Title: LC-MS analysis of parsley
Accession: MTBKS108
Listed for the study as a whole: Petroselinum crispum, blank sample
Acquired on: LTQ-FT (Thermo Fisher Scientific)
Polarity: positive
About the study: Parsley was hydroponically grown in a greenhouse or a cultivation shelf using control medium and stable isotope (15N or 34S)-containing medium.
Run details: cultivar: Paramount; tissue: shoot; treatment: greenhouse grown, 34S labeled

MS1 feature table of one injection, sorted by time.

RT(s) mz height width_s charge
658 472.6785 2.9e4 10 -
658 728.5574 2.8e4 10 -
658 644.5958 2.6e4 7 -
658 434.7228 2.5e4 7 -
658 287.1619 2.5e4 41 -
658 596.6414 2.5e4 7 -
658 613.9438 2.4e4 30 -
658 896.4803 2.3e4 10 -
658 980.4423 2.3e4 10 -
660 726.5597 7.0e4 10 -
660 642.5976 5.5e4 10 -
660 468.7204 5.5e4 14 -
660 556.6402 5.4e4 10 -
660 296.8037 5.4e4 14 -
660 384.7588 4.9e4 14 -
660 214.8382 4.0e4 10 -
660 808.5251 3.7e4 12 1
660 894.4825 3.7e4 12 -
660 474.6739 3.6e4 7 -
660 812.5191 3.0e4 10 -
660 300.7976 2.8e4 12 -
660 450.7482 2.6e4 10 -
660 978.4450 2.6e4 10 -
660 436.7184 2.6e4 7 -
660 526.2379 2.6e4 24 -
660 560.6340 2.4e4 7 -
660 680.6023 2.4e4 10 -
660 592.6651 2.3e4 14 -
660 638.6223 2.3e4 10 -
662 718.6069 1.0e5 18 1
662 802.5684 8.8e4 18 -
662 636.6434 6.1e4 16 -
662 618.6711 2.7e4 16 -
664 886.5302 5.4e4 20 1
664 970.4918 4.2e4 18 1
664 715.6295 3.8e4 8 -
664 631.6686 3.7e4 10 -
664 1054.4539 3.6e4 8 1
664 672.6499 2.7e4 10 -
664 798.5943 2.5e4 10 -
664 786.5947 2.3e4 16 -
666 757.6101 2.5e4 11 1
670 703.6670 4.0e4 16 1
670 661.6863 3.5e4 28 1
672 778.6425 5.1e4 28 1
672 921.5568 4.4e4 14 1
672 274.8734 3.8e4 30 -
672 581.6532 3.5e4 9 -
672 504.8717 3.1e4 12 -
672 336.9489 2.9e4 10 -
672 526.2588 2.9e4 11 -
672 613.9658 2.6e4 15 -
672 619.7051 2.6e4 26 -
672 542.8277 2.5e4 10 -
672 420.9103 2.4e4 12 -
674 753.6347 8.5e4 26 1
674 668.6742 7.9e4 28 -
674 610.7192 7.5e4 30 -
674 694.6810 6.8e4 26 1
674 879.5768 5.8e4 26 -
674 358.8348 5.6e4 30 -
674 526.2451 4.4e4 9 -
674 581.6375 4.3e4 14 -
674 612.7174 3.8e4 30 -
674 829.6081 3.7e4 16 1
674 650.0658 3.7e4 14 -
674 797.6146 3.6e4 30 -
674 168.9300 3.6e4 12 -
674 613.9523 3.3e4 12 -
674 946.5653 3.2e4 28 1
674 1005.5197 3.1e4 24 1
674 618.7058 3.0e4 26 -
674 736.7387 3.0e4 19 -
674 552.5565 2.9e4 9 -
674 480.4861 2.8e4 14 -
674 794.7122 2.8e4 14 -
674 1381.3364 2.7e4 20 -
674 878.6740 2.4e4 12 -
674 710.7503 2.4e4 12 -
674 965.5388 2.3e4 16 -
674 913.5708 2.3e4 16 1
675 627.6917 8.5e4 28 -
675 837.5965 7.7e4 26 1
675 1048.4993 6.6e4 30 1
675 864.6017 4.8e4 16 -
675 745.6477 4.2e4 20 1
675 862.6038 4.1e4 28 1
675 1132.4609 3.6e4 16 1
675 528.7558 3.5e4 26 -
675 871.5900 3.1e4 14 1
675 702.6678 3.0e4 16 -
675 660.6869 2.9e4 16 -
675 787.6281 2.7e4 18 1
675 881.5751 2.7e4 28 -
675 1047.4999 2.4e4 26 -
675 620.7040 2.4e4 12 -
675 920.5569 2.4e4 26 -
675 444.7942 2.3e4 26 -
675 828.6093 2.3e4 12 -
676 795.6155 8.1e4 28 -
